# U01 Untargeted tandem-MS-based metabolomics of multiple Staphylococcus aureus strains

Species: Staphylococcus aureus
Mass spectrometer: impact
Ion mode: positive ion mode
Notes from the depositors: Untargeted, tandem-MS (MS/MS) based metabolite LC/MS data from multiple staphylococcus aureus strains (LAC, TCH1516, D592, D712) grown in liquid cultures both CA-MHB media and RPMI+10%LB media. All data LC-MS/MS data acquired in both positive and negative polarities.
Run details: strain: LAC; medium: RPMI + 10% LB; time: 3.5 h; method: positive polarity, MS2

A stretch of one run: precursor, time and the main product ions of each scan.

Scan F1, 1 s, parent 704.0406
644.0113	100.0
602.0160	16.0
645.0230	15.5
237.0831	6.8
549.8673	6.6
86.0846	6.2
176.0642	5.6
212.9438	5.6
321.0596	5.3
603.0117	5.3

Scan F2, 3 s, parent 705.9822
644.0110	100.0
705.9741	20.1
622.0330	10.6
645.0099	8.8
294.8906	7.8
384.7515	6.5
602.0072	6.2
365.9994	6.0
401.9366	5.7
150.9415	5.2

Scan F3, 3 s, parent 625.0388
622.0263	100.0
623.0296	36.1
540.0045	11.2
477.9879	6.1
558.0153	4.7
393.9710	3.2
541.0081	3.2
455.9868	3.0
475.9945	2.7
413.9779	2.6

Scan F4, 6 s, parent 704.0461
644.0093	100.0
645.0145	17.2
602.0195	13.3
517.9344	5.8
601.9536	5.7
643.9038	5.6
523.0430	5.3
622.0321	5.3
540.9674	4.7
275.9611	4.4

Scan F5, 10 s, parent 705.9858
644.0073	100.0
645.0209	18.5
622.0250	14.4
582.0063	10.6
501.3978	6.3
459.9919	5.9
444.0385	5.8
377.0329	5.6
454.9221	5.5
177.0047	5.4

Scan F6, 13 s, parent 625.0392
622.0278	100.0
623.0314	31.8
540.0069	14.0
477.9884	5.9
475.9929	4.6
558.0175	3.9
393.9694	3.6
455.9879	3.2
331.9550	2.7
415.9745	2.7

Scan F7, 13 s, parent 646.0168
644.0099	100.0
191.0763	15.2
288.9216	8.3
305.0508	8.0
646.0112	7.5
306.9858	5.9
373.0418	5.8
389.0206	5.6
219.0763	5.3
412.0304	5.0

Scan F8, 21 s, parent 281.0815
152.0315	100.0
154.0819	57.2
149.0416	42.7
132.1008	31.9
150.0558	24.6
281.0849	24.0
104.0529	14.3
153.0359	9.6
110.0706	8.7
133.0295	8.0

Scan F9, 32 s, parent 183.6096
110.0691	100.0
119.0457	31.0
91.0523	29.8
83.0591	20.6
136.0732	13.7
111.0713	13.4
156.0776	11.2
123.0403	9.1
95.0482	8.5
91.0834	8.2

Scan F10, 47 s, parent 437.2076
203.1021	100.0
156.0752	74.4
136.0748	59.0
110.0704	43.7
207.1110	20.4
204.1054	9.5
157.0777	6.9
254.1514	5.6
391.2070	4.3
185.0924	4.0

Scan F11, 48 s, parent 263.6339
110.0709	100.0
227.1133	31.7
209.1006	11.1
245.1390	7.2
86.0937	5.4
116.0690	5.3
156.0741	5.3
244.1669	5.1
111.0743	4.6
234.1289	4.5

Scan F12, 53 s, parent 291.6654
129.0999	100.0
240.1323	53.5
215.1357	30.3
84.0432	15.0
195.1113	11.9
222.1217	10.9
129.0669	8.9
138.1253	7.3
84.0825	6.9
195.0764	6.4

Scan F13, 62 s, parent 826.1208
622.0294	100.0
188.0695	31.5
623.0338	12.8
205.0968	9.7
189.0719	3.7
146.0590	2.4

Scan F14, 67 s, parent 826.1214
622.0300	100.0
188.0704	33.7
623.0311	13.0
205.0963	8.1
189.0717	3.7
146.0618	2.3

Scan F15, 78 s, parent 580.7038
201.1232	100.0
129.1028	56.6
130.0508	30.9
229.1204	21.9
215.1405	21.3
102.0516	17.6
466.2348	16.1
202.1245	15.2
484.2358	14.4
300.1190	14.1

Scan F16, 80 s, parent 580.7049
201.1218	100.0
129.0988	19.8
185.0560	18.8
147.0777	13.0
130.0500	12.8
262.1024	12.6
227.0693	12.2
199.0712	11.5
245.0696	10.8
256.0883	10.7

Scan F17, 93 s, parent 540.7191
201.1219	100.0
185.0534	22.2
130.0503	19.3
203.1003	19.1
147.0739	15.0
229.1179	15.0
262.1008	14.8
342.1626	13.6
102.0530	12.9
199.0702	11.7

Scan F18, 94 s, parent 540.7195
201.1232	100.0
147.0761	30.8
227.0682	25.5
217.0819	22.9
256.0882	22.9
229.1201	20.8
185.0567	20.3
156.1058	19.8
245.1114	16.5
130.0472	13.9

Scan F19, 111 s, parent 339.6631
235.0829	100.0
304.1031	30.3
190.0607	22.4
217.0735	22.3
322.1140	18.0
180.0793	14.2
84.0463	13.6
294.1136	11.8
236.0861	10.7
305.1031	9.6

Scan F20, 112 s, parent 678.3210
244.1281	100.0
322.1138	85.3
435.1972	62.1
304.1036	61.9
678.3278	60.8
417.1872	53.4
235.0834	35.8
389.1958	29.3
407.1987	23.8
323.1143	17.7

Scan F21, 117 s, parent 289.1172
134.0583	100.0
152.0696	72.1
124.0745	13.4
153.0757	8.1
135.0600	5.8
120.0771	2.8
94.0621	2.7
183.0489	2.7
133.8257	2.7
150.0483	2.6

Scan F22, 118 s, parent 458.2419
203.1025	100.0
239.1499	30.0
129.0997	25.2
240.1382	20.2
373.1686	17.2
86.0909	16.8
197.1264	15.9
156.0794	14.2
231.0968	14.1
355.1595	13.7

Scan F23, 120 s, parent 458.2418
203.1017	100.0
240.1353	26.9
129.1011	24.3
183.1490	23.3
239.1467	20.7
86.0972	16.9
373.1728	16.8
294.1838	15.4
217.1167	12.8
242.1460	11.5

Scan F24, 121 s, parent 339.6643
235.0816	100.0
322.1156	43.0
304.1039	19.4
227.1037	17.9
236.0909	17.4
111.0734	16.1
165.0758	15.2
217.0705	14.4
294.1265	12.7
193.0660	9.6

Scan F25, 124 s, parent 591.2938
332.1429	100.0
223.1548	70.8
522.2226	62.8
251.1492	53.1
361.2019	47.8
110.0738	41.4
591.2891	40.7
187.1068	31.8
379.1588	27.4
268.0924	26.7

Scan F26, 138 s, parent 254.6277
110.0705	100.0
84.0489	14.6
227.1150	13.0
111.0744	12.9
251.1504	6.9
205.0079	5.2
186.0404	5.1
112.0877	4.7
110.0023	4.6
153.1025	4.4

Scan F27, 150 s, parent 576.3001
314.1699	100.0
217.1185	90.6
235.1193	46.2
363.1770	43.9
266.1238	43.6
315.1679	23.5
155.0922	17.5
428.2142	16.1
419.7188	15.3
110.0692	15.1

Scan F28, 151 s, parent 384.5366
110.0701	100.0
266.1239	72.3
155.0916	54.8
235.1179	37.2
249.0974	29.1
259.1347	28.9
363.1767	28.0
207.1233	22.3
217.1172	16.7
237.1247	12.4

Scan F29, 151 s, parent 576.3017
314.1706	100.0
217.1181	77.1
266.1246	43.4
235.1183	39.3
363.1765	36.8
315.1703	21.4
155.0907	18.2
428.2136	15.2
419.7198	14.2
500.2369	13.5

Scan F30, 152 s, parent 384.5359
110.0697	100.0
266.1249	78.1
155.0917	51.8
235.1187	34.1
259.1355	28.9
249.0986	28.5
363.1780	26.1
207.1238	19.9
237.1265	19.4
183.1489	17.2

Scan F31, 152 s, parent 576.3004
314.1700	100.0
217.1180	79.8
266.1242	31.6
363.1755	31.3
235.1175	28.5
315.1652	20.0
428.2120	18.2
155.0918	14.2
419.7181	13.4
500.2392	12.4

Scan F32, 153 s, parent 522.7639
332.1436	100.0
472.2452	64.2
235.0929	58.7
185.0932	54.3
129.1020	42.2
242.1485	40.9
373.1773	35.4
110.0712	27.9
86.0988	27.4
240.1324	26.9

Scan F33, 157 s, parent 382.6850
110.0702	100.0
266.1232	76.4
244.1644	44.1
235.1170	40.4
155.0915	39.9
217.1295	32.2
196.0590	30.7
195.0763	29.4
259.1340	27.3
207.1215	27.0

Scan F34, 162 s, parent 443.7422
235.1183	100.0
217.1179	75.3
363.1763	56.9
314.1714	29.6
391.1717	27.6
266.1249	19.5
276.1073	19.0
201.1212	16.9
207.1223	15.6
166.0586	14.0

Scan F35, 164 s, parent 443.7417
235.1182	100.0
217.1178	53.8
363.1745	35.9
314.1684	17.6
201.1200	16.5
292.2034	16.4
391.1716	16.2
294.1153	16.0
215.1359	15.8
129.1023	15.1

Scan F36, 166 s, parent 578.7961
217.1182	100.0
314.1708	28.3
218.1238	17.0
578.7917	14.3
266.1247	14.1
337.1489	14.0
226.1180	11.4
231.0965	10.9
469.2062	9.3
315.1576	8.8

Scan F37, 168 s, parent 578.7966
217.1179	100.0
314.1693	58.3
266.1260	30.8
235.1185	26.8
363.1764	19.7
218.1236	17.2
110.0695	16.3
500.2415	14.7
226.1171	13.6
578.7986	12.9

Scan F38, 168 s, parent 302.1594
169.1323	100.0
233.1288	95.8
136.0752	78.9
130.0482	58.1
197.1245	52.2
227.0999	40.8
147.0739	37.6
244.1293	36.9
261.1262	28.7
110.0714	21.4

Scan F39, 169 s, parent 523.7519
217.1176	100.0
129.1016	24.5
244.1300	19.5
133.0597	19.3
110.0688	19.0
314.1721	16.0
244.0942	16.0
218.1207	13.3
226.1192	11.1
231.0999	10.6

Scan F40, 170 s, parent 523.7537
217.1170	100.0
110.0710	29.5
394.1601	23.4
133.0607	23.0
129.1015	20.7
227.1149	15.8
226.1211	14.4
244.1296	14.1
218.1208	12.3
231.0992	9.3

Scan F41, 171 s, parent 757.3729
757.3766	100.0
157.0966	56.9
524.2709	54.2
411.1871	54.0
185.0916	44.7
227.1033	33.2
670.3409	28.5
496.2756	21.8
573.2878	21.4
638.3047	14.5

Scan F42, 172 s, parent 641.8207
314.1696	100.0
217.1169	58.4
269.1053	27.8
397.1637	24.8
235.1178	21.5
363.1762	15.1
641.8201	14.5
266.1242	14.4
485.2358	12.9
315.1715	12.7

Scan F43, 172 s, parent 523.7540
245.1118	100.0
217.1173	95.2
394.1577	49.6
201.1225	49.0
129.1013	48.4
227.1137	35.6
110.0699	33.6
229.1157	24.3
376.1405	18.1
246.1131	17.8

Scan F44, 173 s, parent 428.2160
110.0703	100.0
269.1049	98.3
397.1630	66.4
217.1170	60.9
363.1761	50.9
266.1230	50.7
235.1183	48.3
324.6546	41.3
380.1696	40.4
207.1235	37.6

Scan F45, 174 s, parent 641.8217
314.1696	100.0
217.1173	72.2
269.1044	28.9
397.1639	28.8
235.1173	23.2
363.1761	23.2
315.1711	18.0
485.2350	13.4
380.1678	11.9
366.1670	9.4

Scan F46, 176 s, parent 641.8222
314.1684	100.0
217.1187	76.8
269.1044	29.5
244.1288	20.7
366.1725	20.6
363.1768	20.1
397.1661	19.6
235.1175	19.0
218.1207	16.9
380.1691	15.2

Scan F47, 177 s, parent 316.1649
272.1345	100.0
183.1227	26.6
200.1492	26.2
213.0861	23.5
273.1372	15.6
112.0864	13.4
195.0755	12.5
227.1135	12.1
255.1077	10.9
141.1018	6.7

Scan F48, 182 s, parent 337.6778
244.1278	100.0
147.0747	67.0
233.1273	64.9
143.1171	51.9
130.0486	40.7
136.0749	30.1
227.1005	24.2
110.0701	14.9
245.1314	14.4
261.1221	12.7

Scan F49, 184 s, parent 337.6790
244.1283	100.0
233.1276	78.1
110.0701	59.9
130.0487	52.8
147.0759	52.7
143.1166	44.8
136.0756	43.2
272.1347	32.6
227.1004	30.3
244.1633	20.6

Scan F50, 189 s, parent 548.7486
229.1537	100.0
241.0823	36.3
369.1402	25.6
213.0863	17.5
483.1840	15.6
226.0825	15.3
243.1082	14.8
244.0919	14.3
240.0962	13.8
258.1059	12.8

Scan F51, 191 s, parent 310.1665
244.1654	100.0
147.1116	53.9
217.1327	44.8
120.0796	41.9
130.0845	36.1
129.1011	34.2
104.0514	30.6
300.1703	21.6
245.1689	17.9
226.1548	16.7

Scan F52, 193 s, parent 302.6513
136.0739	100.0
116.0696	41.4
233.1282	32.3
169.1320	29.7
137.0760	18.3
119.0471	14.3
91.0529	12.7
261.1226	12.6
197.1260	7.3
227.1019	6.5

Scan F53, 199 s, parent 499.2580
217.1174	100.0
474.2077	86.5
314.1705	52.2
346.1499	51.3
363.1768	49.2
446.2142	30.5
191.0799	24.0
475.2115	22.9
266.1229	19.2
110.0697	14.5

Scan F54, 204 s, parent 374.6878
244.1646	100.0
167.0805	89.6
185.0912	42.8
217.1324	37.2
147.1117	34.9
130.0849	17.9
226.1544	16.6
129.1012	15.2
233.0947	14.6
120.0788	12.0

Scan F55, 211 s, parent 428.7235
284.1246	100.0
215.1385	85.5
155.0816	52.8
186.1203	24.2
397.2116	20.5
141.1012	18.1
127.0857	17.0
256.1277	17.0
197.1272	15.1
169.1331	14.9

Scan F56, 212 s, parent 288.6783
110.0706	100.0
178.1331	52.6
223.1551	52.3
116.0689	16.0
251.1481	14.6
95.0591	7.3
179.1362	7.1
138.0653	6.9
111.0724	5.6
206.1269	5.3

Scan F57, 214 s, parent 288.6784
110.0696	100.0
178.1329	64.4
223.1544	55.3
251.1481	15.7
116.0688	14.3
224.1585	9.6
206.1285	7.4
138.0652	5.3
111.0734	4.2
179.1358	3.9

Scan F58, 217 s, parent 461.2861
229.1527	100.0
263.1369	88.8
360.1900	44.0
157.0958	29.9
169.1317	19.3
223.1540	17.4
251.1488	15.4
361.1947	15.3
197.1268	15.1
205.0995	14.0

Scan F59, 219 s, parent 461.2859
263.1380	100.0
360.1896	51.0
229.1532	33.1
361.1945	25.0
223.1542	24.9
264.1423	21.1
110.0710	16.0
169.1330	15.4
183.1480	12.9
251.1484	12.4

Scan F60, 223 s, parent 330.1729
217.1340	100.0
245.1116	76.1
120.0796	44.6
171.1092	30.3
143.1189	21.8
141.1012	20.5
169.1289	17.7
169.0970	16.7
225.0947	16.5
148.0587	15.3

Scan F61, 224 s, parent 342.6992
215.1386	100.0
243.1334	64.3
86.0944	19.3
213.0853	19.2
244.1376	15.3
216.1395	9.7
183.1457	8.6
102.0525	7.7
230.1128	7.1
140.1402	6.9

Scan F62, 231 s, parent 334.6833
201.1218	100.0
167.0799	58.8
156.1002	43.7
229.1525	40.6
212.1028	34.7
195.0753	26.6
141.1006	24.5
184.1046	23.4
309.1451	18.3
202.1253	15.8

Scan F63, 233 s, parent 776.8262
230.1131	100.0
203.1047	52.5
411.1880	47.3
245.1121	43.9
428.2156	42.2
340.1490	41.0
383.1936	31.2
326.2035	24.3
331.1611	19.0
381.1390	16.2

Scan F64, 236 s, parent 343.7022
214.1281	100.0
169.1071	74.6
186.1341	42.7
197.1028	38.9
112.0867	38.4
229.1556	33.8
155.0796	29.2
217.1339	23.1
127.0861	19.4
215.1340	15.2

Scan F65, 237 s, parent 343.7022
169.1071	100.0
214.1291	93.6
186.1346	51.9
197.1018	47.9
112.0865	38.3
229.1538	30.9
155.0807	29.6
127.0848	23.5
217.1325	20.8
157.1070	19.9

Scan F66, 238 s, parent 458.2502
263.1390	100.0
360.1895	62.2
197.1281	30.0
364.2194	18.8
212.1000	13.8
169.1324	13.0
264.1382	12.9
318.2172	12.5
129.1047	12.1
251.1372	11.1

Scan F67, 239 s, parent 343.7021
214.1289	100.0
169.1077	94.0
186.1343	50.9
197.1024	44.3
112.0868	35.8
229.1546	26.3
127.0855	26.2
217.1337	23.2
155.0806	19.2
311.1794	17.3

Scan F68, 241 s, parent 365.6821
167.0806	100.0
244.1645	92.5
147.1123	42.9
217.1330	41.3
130.0853	19.8
129.1003	16.5
120.0791	15.8
168.0837	13.0
226.1526	13.0
245.1699	12.2

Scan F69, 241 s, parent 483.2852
215.1378	100.0
183.1491	39.4
211.1429	28.8
195.1112	16.7
308.1976	14.2
409.2489	12.3
169.1299	11.6
294.1777	11.4
230.1121	11.2
426.2722	9.0

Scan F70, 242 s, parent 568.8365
230.1125	100.0
226.1179	38.3
468.2440	30.0
213.0861	22.9
339.2022	16.8
469.2487	8.5
231.1154	8.4
198.1232	7.1
129.1009	7.0
133.0606	6.0

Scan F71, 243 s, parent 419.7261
230.1129	100.0
155.0806	90.3
217.1334	67.4
183.1485	65.7
337.2237	41.8
245.1283	40.4
213.0865	33.3
252.1350	29.7
399.2020	24.7
240.1692	23.8

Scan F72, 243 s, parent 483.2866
215.1392	100.0
211.1443	29.4
183.1491	25.4
308.1965	17.9
409.2423	15.3
391.2320	15.0
216.1419	10.9
312.1920	10.9
126.0556	10.4
195.1118	9.7

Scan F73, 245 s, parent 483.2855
215.1376	100.0
183.1496	30.8
211.1428	25.2
409.2393	14.8
308.2006	12.1
391.2338	10.4
195.1125	9.7
216.1396	9.6
440.2561	9.1
312.1904	9.0

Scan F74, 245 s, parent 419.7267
217.1328	100.0
230.1133	87.0
183.1485	78.4
155.0793	77.9
337.2226	62.6
245.1254	41.6
252.1335	36.5
213.0875	36.0
240.1695	24.8
127.0853	23.9

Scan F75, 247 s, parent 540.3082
215.1381	100.0
200.1384	68.6
155.1169	17.0
308.1964	15.7
537.3015	14.4
409.2444	14.3
216.1410	12.6
183.1480	12.4
183.1126	11.8
211.1419	11.5

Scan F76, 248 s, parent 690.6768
428.2148	100.0
331.1607	52.0
323.1743	29.6
269.1043	29.4
429.2181	27.0
226.1178	26.3
195.1133	24.8
380.1715	24.3
682.3489	24.0
278.1486	22.9

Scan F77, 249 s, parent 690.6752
428.2127	100.0
269.1074	30.3
226.1190	28.9
331.1583	27.5
429.2197	25.0
397.1645	22.7
195.1114	21.6
380.1734	20.8
323.1718	17.7
485.2408	17.4

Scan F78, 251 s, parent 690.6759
428.2147	100.0
331.1608	57.8
226.1187	53.9
229.1548	37.1
278.1503	36.2
269.1057	35.6
380.1739	35.3
363.1721	34.4
195.1120	31.8
183.1479	30.0

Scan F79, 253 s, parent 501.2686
215.1375	100.0
136.0744	88.7
169.1329	53.1
181.0973	40.0
197.1274	40.0
292.1276	32.1
127.0851	28.3
155.0806	23.4
272.1566	20.1
230.1108	19.1

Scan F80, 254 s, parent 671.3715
254.1489	100.0
272.1606	58.8
443.2218	56.4
385.2445	43.5
169.0973	29.5
240.1332	28.1
354.1764	27.5
187.0710	24.4
544.2731	18.9
199.1783	18.4

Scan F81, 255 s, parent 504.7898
230.1125	100.0
226.1175	62.9
468.2450	30.3
339.2003	29.5
213.0867	24.9
197.1273	20.5
169.1315	13.0
198.1216	12.5
133.0603	12.4
325.1865	12.0

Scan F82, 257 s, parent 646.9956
428.2122	100.0
226.1176	56.5
363.1762	49.2
331.1584	46.0
120.0795	40.8
266.1207	39.1
323.1742	35.1
235.1172	34.8
536.2480	34.7
244.1292	32.2

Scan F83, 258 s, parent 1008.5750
779.4652	100.0
1008.5795	74.0
680.4018	59.3
780.4770	39.3
567.3141	38.4
681.4022	18.0
581.3237	14.1
468.2447	13.9
230.1121	13.6
568.3222	12.7

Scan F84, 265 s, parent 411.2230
169.1325	100.0
215.1370	55.1
197.1275	37.9
167.0793	19.9
367.2328	17.5
195.0762	16.6
272.1607	15.7
338.1325	15.4
213.0861	14.4
155.0790	13.3

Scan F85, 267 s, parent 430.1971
380.6599	100.0
430.1953	50.6
310.1603	49.4
316.1425	47.5
423.1925	38.3
330.1336	33.3
261.1230	30.6
211.1450	30.3
407.1955	29.9
381.1588	29.1

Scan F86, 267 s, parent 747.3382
747.3365	100.0
244.1638	98.3
357.1127	26.5
245.1666	12.7
226.1541	11.8
147.1148	5.2
358.1189	4.9
504.1700	4.6
229.1525	4.4
260.0620	4.2

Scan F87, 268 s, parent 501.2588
230.1130	100.0
155.0811	43.4
183.1494	33.3
337.2239	24.5
213.0868	22.6
136.0745	21.4
217.1336	20.3
245.1293	17.4
252.1314	14.9
204.1398	14.6

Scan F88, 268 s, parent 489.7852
340.1611	100.0
229.1538	90.3
226.1174	90.2
326.2051	60.4
173.1285	39.7
453.2430	24.3
134.0725	16.5
312.1679	12.9
230.1536	12.7
425.2530	11.8

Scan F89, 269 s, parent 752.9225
215.1381	100.0
340.1609	42.7
453.2451	39.5
226.1186	33.6
653.3631	29.7
638.3499	27.4
635.3531	16.6
316.1874	16.2
425.2494	13.8
654.3655	11.8

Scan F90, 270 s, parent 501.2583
230.1119	100.0
155.0792	37.4
337.2227	35.3
233.1261	33.4
183.1485	28.3
217.1340	24.6
213.0850	24.6
136.0744	24.2
365.2164	18.6
245.1279	17.3

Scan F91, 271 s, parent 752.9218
215.1383	100.0
340.1617	40.5
453.2440	34.7
638.3503	25.8
653.3612	25.4
226.1178	25.3
316.1863	14.3
425.2515	13.7
635.3497	12.8
216.1414	12.7

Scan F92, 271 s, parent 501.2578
230.1123	100.0
155.0795	36.2
213.0851	33.6
173.1292	28.4
337.2188	28.3
183.1465	24.7
226.1176	21.9
233.1262	21.4
136.0735	19.8
261.1257	19.0

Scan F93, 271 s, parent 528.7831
229.1533	100.0
155.0805	47.5
284.1263	27.2
127.0855	25.3
186.1220	24.9
230.1539	14.3
397.2065	14.3
369.2115	11.1
219.1333	9.3
256.1260	8.0

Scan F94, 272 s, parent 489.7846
229.1533	100.0
340.1630	91.0
326.2101	83.1
226.1191	78.2
173.1265	78.0
183.1485	43.4
453.2436	33.9
247.1536	31.0
174.1335	21.3
116.0687	21.1

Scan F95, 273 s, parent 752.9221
215.1381	100.0
340.1619	41.8
453.2451	35.6
653.3643	27.1
226.1186	25.0
638.3510	20.3
216.1418	11.8
316.1865	11.3
425.2527	10.4
654.3622	9.7

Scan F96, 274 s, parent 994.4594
376.1866	100.0
261.1218	63.9
994.4490	55.1
619.2719	54.9
618.2869	42.5
506.1905	27.6
489.2707	25.2
591.2780	22.9
233.1275	22.6
377.1889	21.3

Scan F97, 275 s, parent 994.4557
376.1846	100.0
261.1228	85.3
994.4536	55.1
619.2742	53.0
618.2897	42.0
377.1907	32.0
505.2090	30.0
506.1927	29.1
879.3938	27.3
489.2682	25.3

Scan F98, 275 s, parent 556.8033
360.1943	100.0
263.1367	63.3
171.1470	31.5
455.2650	30.4
342.1797	29.6
227.1004	29.0
217.1339	27.8
245.1261	25.9
332.1418	21.5
230.1126	16.8

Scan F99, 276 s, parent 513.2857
245.1150	100.0
342.1808	41.3
455.2670	36.2
217.1331	31.5
171.1486	23.6
472.2912	20.7
427.2715	19.8
120.0803	19.1
358.2119	13.4
246.1149	12.3

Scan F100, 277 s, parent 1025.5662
827.4314	100.0
1025.5693	78.9
781.4628	44.4
828.4352	42.9
583.3260	27.4
782.4649	16.4
829.4382	10.0
584.3293	9.4
455.2643	9.3
653.4034	9.3
